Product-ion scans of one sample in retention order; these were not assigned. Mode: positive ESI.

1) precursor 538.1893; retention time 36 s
148.069 ... 24%
282.051 ... 49%
283.044 ... 100%
505.112 ... 49%
521.117 ... 76%
521.133 ... 76%
521.143 ... 100%
521.156 ... 76%
521.343 ... 24%
536.488 ... 24%
536.684 ... 24%

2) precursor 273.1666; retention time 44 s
57.073 ... 4%
59.061 ... 4%
169.189 ... 4%
171.121 ... 4%
173.134 ... 4%
178.137 ... 4%
184.019 ... 4%
184.178 ... 4%
195.142 ... 4%
199.025 ... 4%
256.205 ... 4%
273.167 ... 100%

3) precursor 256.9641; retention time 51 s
89.062 ... 5%
240.148 ... 10%
256.963 ... 100%

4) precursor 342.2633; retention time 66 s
59.064 ... 5%
301.152 ... 9%
325.224 ... 19%
342.266 ... 100%

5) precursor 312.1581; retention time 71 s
227.071 ... 18%
239.199 ... 18%
245.224 ... 37%
263.220 ... 18%
263.234 ... 46%
277.220 ... 18%
295.255 ... 37%
295.268 ... 28%
312.155 ... 100%

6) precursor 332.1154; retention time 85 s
207.027 ... 10%
223.049 ... 16%
223.063 ... 100%
281.053 ... 10%
297.077 ... 26%
297.082 ... 42%
315.093 ... 26%
332.115 ... 26%
332.120 ... 26%

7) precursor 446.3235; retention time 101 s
59.064 ... 8%
342.016 ... 8%
429.235 ... 8%
430.093 ... 8%
446.321 ... 100%

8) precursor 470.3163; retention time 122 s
99.119 ... 5%
104.110 ... 5%
105.116 ... 5%
130.154 ... 5%
234.917 ... 5%
281.244 ... 5%
304.025 ... 5%
309.186 ... 5%
309.240 ... 5%
319.208 ... 5%
370.732 ... 5%
396.084 ... 5%
411.242 ... 5%
425.813 ... 5%
425.862 ... 5%
452.282 ... 11%
470.313 ... 78%
470.319 ... 100%

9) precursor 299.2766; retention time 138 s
57.076 ... 100%

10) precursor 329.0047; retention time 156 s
98.980 ... 15%
98.985 ... 26%
174.988 ... 22%
174.994 ... 30%
176.988 ... 11%
176.994 ... 11%
250.994 ... 15%
252.986 ... 11%
252.993 ... 26%
253.004 ... 22%
312.230 ... 4%
329.001 ... 74%
329.007 ... 100%

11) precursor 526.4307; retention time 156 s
133.086 ... 4%
327.197 ... 12%
466.193 ... 8%
509.389 ... 12%
509.402 ... 12%
509.414 ... 20%
526.423 ... 100%
526.430 ... 68%
526.436 ... 76%

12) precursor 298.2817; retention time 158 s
127.084 ... 8%
178.173 ... 8%
197.097 ... 8%
248.236 ... 8%
248.247 ... 13%
256.968 ... 13%
266.241 ... 8%
266.251 ... 17%
266.255 ... 17%
266.262 ... 29%
266.267 ... 13%
270.161 ... 4%
270.212 ... 4%
281.207 ... 8%
281.255 ... 4%
282.054 ... 8%
298.281 ... 100%

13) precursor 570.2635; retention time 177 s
497.345 ... 28%
518.304 ... 28%
553.423 ... 44%
570.258 ... 100%

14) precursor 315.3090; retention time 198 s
151.147 ... 6%
248.249 ... 14%
266.250 ... 11%
266.260 ... 20%
298.266 ... 11%
298.274 ... 20%
298.281 ... 31%
298.288 ... 29%
298.322 ... 3%
315.308 ... 100%

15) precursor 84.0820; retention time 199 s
84.048 ... 10%
84.055 ... 10%
84.079 ... 79%
84.081 ... 100%

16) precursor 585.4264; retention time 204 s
109.101 ... 5%
367.259 ... 10%
585.423 ... 100%
585.430 ... 53%

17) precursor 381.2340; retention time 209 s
321.120 ... 8%
321.203 ... 64%
321.211 ... 100%
321.216 ... 72%
321.224 ... 32%
322.207 ... 12%
322.222 ... 16%
381.234 ... 56%

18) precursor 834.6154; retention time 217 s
772.928 ... 10%
832.034 ... 5%
834.616 ... 100%
834.624 ... 90%

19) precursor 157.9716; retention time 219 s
54.989 ... 7%
54.997 ... 10%
57.932 ... 7%
97.989 ... 7%
98.976 ... 100%
123.116 ... 4%
157.975 ... 13%

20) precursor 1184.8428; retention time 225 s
177.107 ... 4%
313.304 ... 4%
1063.789 ... 4%
1064.370 ... 4%
1079.042 ... 4%
1184.837 ... 89%
1184.846 ... 100%

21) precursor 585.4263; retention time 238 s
526.375 ... 26%
527.354 ... 40%
527.364 ... 62%
527.374 ... 87%
527.383 ... 100%
527.396 ... 35%
527.406 ... 26%
546.354 ... 18%
554.322 ... 18%
555.344 ... 31%
585.423 ... 62%
585.434 ... 56%

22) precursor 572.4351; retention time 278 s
89.056 ... 4%
563.899 ... 12%
563.912 ... 12%
570.700 ... 8%
572.430 ... 100%
572.440 ... 52%

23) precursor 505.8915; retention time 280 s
57.075 ... 5%
488.843 ... 11%
497.365 ... 22%
497.377 ... 33%
497.384 ... 45%
497.869 ... 11%
505.887 ... 100%
505.896 ... 95%

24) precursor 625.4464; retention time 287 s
59.062 ... 11%
432.381 ... 17%
432.387 ... 22%
625.443 ... 100%
625.454 ... 84%

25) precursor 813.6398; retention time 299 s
647.753 ... 4%
754.171 ... 8%
755.370 ... 4%
769.881 ... 4%
774.628 ... 4%
813.632 ... 100%
813.644 ... 61%

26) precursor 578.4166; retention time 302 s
59.063 ... 6%
184.067 ... 6%
447.315 ... 6%
474.832 ... 6%
475.304 ... 6%
485.274 ... 6%
489.960 ... 6%
493.733 ... 6%
518.183 ... 6%
518.846 ... 6%
519.142 ... 6%
520.343 ... 6%
530.584 ... 6%
561.497 ... 12%
578.413 ... 100%

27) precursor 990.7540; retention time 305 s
363.144 ... 5%
868.791 ... 11%
886.997 ... 11%
990.742 ... 100%
990.764 ... 89%

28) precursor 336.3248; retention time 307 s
59.065 ... 7%
59.069 ... 14%
319.282 ... 22%
319.300 ... 50%
336.325 ... 100%

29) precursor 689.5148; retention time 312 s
298.930 ... 5%
353.213 ... 5%
629.300 ... 5%
644.178 ... 5%
645.218 ... 5%
645.850 ... 5%
645.986 ... 5%
659.356 ... 5%
671.998 ... 5%
689.508 ... 100%
689.523 ... 95%

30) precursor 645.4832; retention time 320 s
221.137 ... 5%
645.477 ... 72%
645.488 ... 100%

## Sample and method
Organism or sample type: Homo sapiens
Preparation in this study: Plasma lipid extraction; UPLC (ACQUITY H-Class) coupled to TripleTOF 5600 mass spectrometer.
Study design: Plasma lipidomics of women with cervical intraepithelial neoplasia grades 1 and 2/3, cervical cancer, and healthy controls. The study asks how plasma lipids change along progression from normal to precancer to cancer.
Material: plasma
Clinical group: cervical intraepithelial neoplasia grade 1
Dataset: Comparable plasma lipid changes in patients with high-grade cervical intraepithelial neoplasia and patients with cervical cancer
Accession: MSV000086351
